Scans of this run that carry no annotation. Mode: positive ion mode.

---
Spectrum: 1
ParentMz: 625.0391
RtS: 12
peaks:
  393.9701: 4
  415.9739: 2
  455.9893: 3
  475.9978: 3
  477.9900: 6
  540.0062: 13
  541.0112: 3
  558.0162: 5
  622.0288: 100
  623.0313: 35

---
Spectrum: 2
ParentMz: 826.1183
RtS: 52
peaks:
  146.0599: 2
  188.0703: 33
  189.0732: 4
  205.0977: 9
  206.1005: 1
  540.0034: 2
  622.0291: 100
  623.0323: 14
  624.0388: 1

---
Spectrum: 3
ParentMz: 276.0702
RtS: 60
peaks:
  119.0486: 4
  149.0052: 19
  154.0645: 4
  188.0197: 6
  190.0318: 10
  217.0200: 6
  231.1143: 4
  258.0580: 19
  274.1996: 5
  276.0681: 100

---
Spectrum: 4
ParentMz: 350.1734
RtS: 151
peaks:
  134.9981: 15
  140.0652: 11
  143.0814: 100
  180.0857: 17
  182.0800: 11
  191.0846: 26
  208.0739: 19
  212.1038: 11
  254.0793: 20
  272.1003: 11

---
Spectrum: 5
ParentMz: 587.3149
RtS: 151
peaks:
  105.0660: 6
  147.1137: 4
  181.0611: 7
  199.0734: 5
  216.0981: 21
  285.1544: 3
  301.0727: 100
  302.0768: 11
  303.0730: 6
  314.1421: 4

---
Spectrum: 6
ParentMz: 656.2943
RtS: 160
peaks:
  186.1269: 11
  187.1441: 100
  188.1504: 10
  197.0907: 10
  214.1209: 11
  215.1431: 35
  244.0934: 9
  247.0749: 15
  344.1848: 10
  438.5367: 9

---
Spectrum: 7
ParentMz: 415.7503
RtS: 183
peaks:
  112.1112: 8
  117.0736: 8
  121.0664: 9
  129.1014: 10
  136.0742: 13
  162.0913: 100
  204.1357: 8
  255.1120: 11
  273.1221: 9
  275.1748: 60

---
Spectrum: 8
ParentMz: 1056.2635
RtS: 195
peaks:
  408.0535: 100
  409.0572: 27
  552.0964: 22
  553.0975: 8
  714.1497: 18
  876.2029: 21
  877.2042: 8
  894.2159: 18
  896.2247: 8
  1056.2645: 44

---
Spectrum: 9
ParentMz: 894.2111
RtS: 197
peaks:
  348.0858: 12
  390.0424: 10
  408.0529: 100
  409.0558: 22
  410.0551: 7
  552.0923: 14
  732.1578: 29
  733.1601: 13
  734.1718: 9
  894.2086: 43

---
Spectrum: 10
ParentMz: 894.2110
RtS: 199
peaks:
  348.0853: 13
  390.0426: 12
  408.0527: 100
  409.0556: 20
  552.0969: 13
  714.1495: 6
  732.1606: 30
  733.1625: 10
  734.1711: 10
  894.2114: 36

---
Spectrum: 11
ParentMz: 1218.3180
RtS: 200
peaks:
  390.0449: 27
  534.0847: 26
  552.0963: 21
  714.1493: 100
  715.1535: 40
  716.1542: 14
  876.2012: 58
  877.2031: 20
  1038.2500: 19
  1218.3169: 53

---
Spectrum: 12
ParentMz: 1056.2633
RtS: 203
peaks:
  390.0428: 34
  408.0536: 13
  534.0870: 21
  552.0954: 31
  714.1478: 100
  715.1502: 29
  716.1497: 9
  876.2023: 45
  877.2001: 16
  1056.2639: 47

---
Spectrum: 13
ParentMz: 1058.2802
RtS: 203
peaks:
  390.0427: 47
  408.0541: 19
  534.0852: 29
  552.0957: 27
  714.1479: 100
  715.1519: 45
  876.1984: 34
  877.2035: 20
  1056.2593: 22
  1058.2765: 43

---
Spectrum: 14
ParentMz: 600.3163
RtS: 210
peaks:
  129.1014: 29
  130.0626: 19
  183.1138: 19
  216.1012: 38
  226.1174: 26
  229.1543: 29
  230.0769: 100
  295.1391: 18
  329.1453: 25
  341.1470: 31

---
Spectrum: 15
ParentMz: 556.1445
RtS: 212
peaks:
  136.0744: 6
  201.1206: 4
  348.0862: 51
  349.0923: 11
  374.0679: 25
  375.0703: 6
  392.0761: 100
  393.0797: 29
  394.0823: 6
  556.1451: 31

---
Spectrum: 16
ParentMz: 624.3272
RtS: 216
peaks:
  393.9710: 3
  413.9764: 2
  415.9723: 2
  455.9877: 3
  475.9912: 2
  477.9901: 5
  540.0046: 13
  541.0110: 2
  558.0164: 5
  622.0281: 100

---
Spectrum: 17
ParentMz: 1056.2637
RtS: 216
peaks:
  390.0426: 24
  552.0953: 82
  553.0995: 20
  714.1473: 100
  715.1515: 32
  716.1511: 10
  876.1960: 31
  877.2047: 14
  1038.2521: 11
  1056.2643: 60

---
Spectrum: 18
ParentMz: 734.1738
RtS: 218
peaks:
  348.0858: 14
  374.0660: 12
  390.0426: 100
  391.0457: 21
  392.0428: 7
  408.0527: 27
  409.0564: 7
  534.0850: 20
  552.0945: 16
  734.1741: 38

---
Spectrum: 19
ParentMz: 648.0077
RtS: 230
peaks:
  120.0841: 11
  136.0740: 13
  173.0911: 12
  191.1174: 18
  235.1174: 15
  333.0643: 100
  334.0667: 26
  335.0576: 45
  336.0647: 15
  337.1045: 20

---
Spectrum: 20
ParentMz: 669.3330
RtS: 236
peaks:
  120.0822: 22
  159.1126: 100
  187.1062: 69
  215.1029: 19
  219.0779: 24
  235.1191: 49
  244.0915: 32
  495.2538: 25
  622.0376: 18
  632.3131: 19

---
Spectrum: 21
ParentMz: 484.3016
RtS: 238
peaks:
  110.0725: 60
  120.0791: 18
  129.1019: 10
  156.0761: 27
  211.1312: 19
  357.2455: 14
  388.2792: 19
  438.2988: 21
  439.2982: 18
  484.3010: 100

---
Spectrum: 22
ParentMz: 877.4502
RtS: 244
peaks:
  159.0910: 23
  168.0676: 15
  279.1331: 100
  280.1355: 13
  295.1677: 12
  323.2051: 43
  351.2018: 62
  352.2050: 34
  629.3280: 97
  630.3292: 53

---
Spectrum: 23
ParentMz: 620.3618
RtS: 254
peaks:
  331.9540: 8
  393.9718: 21
  413.9764: 12
  415.9703: 13
  455.9866: 15
  475.9943: 20
  477.9873: 42
  540.0054: 100
  541.0063: 11
  558.0176: 31

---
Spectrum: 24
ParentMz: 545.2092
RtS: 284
peaks:
  393.2080: 28
  411.2190: 59
  429.2300: 75
  447.2413: 40
  465.2505: 23
  509.1856: 30
  510.1863: 16
  527.1984: 100
  528.1980: 30
  545.2106: 36

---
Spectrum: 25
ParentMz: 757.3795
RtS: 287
peaks:
  268.1331: 100
  269.1357: 18
  270.1477: 23
  280.1329: 25
  301.1542: 41
  303.1689: 30
  343.1639: 46
  344.1701: 49
  403.1980: 16
  593.3358: 32

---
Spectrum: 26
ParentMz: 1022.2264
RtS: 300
peaks:
  337.2514: 9
  338.2553: 4
  355.2634: 76
  356.2661: 15
  373.2739: 100
  374.2788: 27
  375.2794: 4
  391.2835: 67
  392.2899: 11
  817.5818: 6

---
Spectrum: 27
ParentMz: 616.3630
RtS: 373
peaks:
  98.9793: 5
  114.0493: 6
  286.0706: 7
  496.2102: 5
  532.3611: 5
  533.3309: 6
  570.3546: 7
  571.3580: 8
  614.3901: 9
  616.3621: 100

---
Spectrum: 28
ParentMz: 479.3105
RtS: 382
peaks:
  140.0670: 2
  175.1487: 2
  184.0723: 2
  187.1510: 2
  189.1646: 2
  203.1428: 2
  413.3289: 3
  441.3457: 2
  477.3661: 2
  479.3110: 100

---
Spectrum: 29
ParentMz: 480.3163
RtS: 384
peaks:
  135.1198: 8
  149.0965: 11
  149.1200: 6
  177.0466: 6
  177.1635: 7
  191.1793: 8
  242.2472: 6
  299.0617: 6
  349.2127: 7
  480.3154: 100

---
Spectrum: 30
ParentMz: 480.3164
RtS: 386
peaks:
  120.9717: 12
  128.1030: 12
  133.0993: 12
  149.0967: 36
  149.1300: 12
  161.0948: 12
  163.0703: 12
  184.0767: 12
  271.9810: 11
  480.3147: 100

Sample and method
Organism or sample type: Mus musculus
Instrument: impact
Study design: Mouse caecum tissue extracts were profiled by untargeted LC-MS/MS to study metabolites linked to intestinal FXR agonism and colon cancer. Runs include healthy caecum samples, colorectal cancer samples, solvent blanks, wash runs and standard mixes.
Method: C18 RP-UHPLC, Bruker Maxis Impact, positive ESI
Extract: methanol-water (1:1)
Health: healthy
Material: caecum tissue
Project: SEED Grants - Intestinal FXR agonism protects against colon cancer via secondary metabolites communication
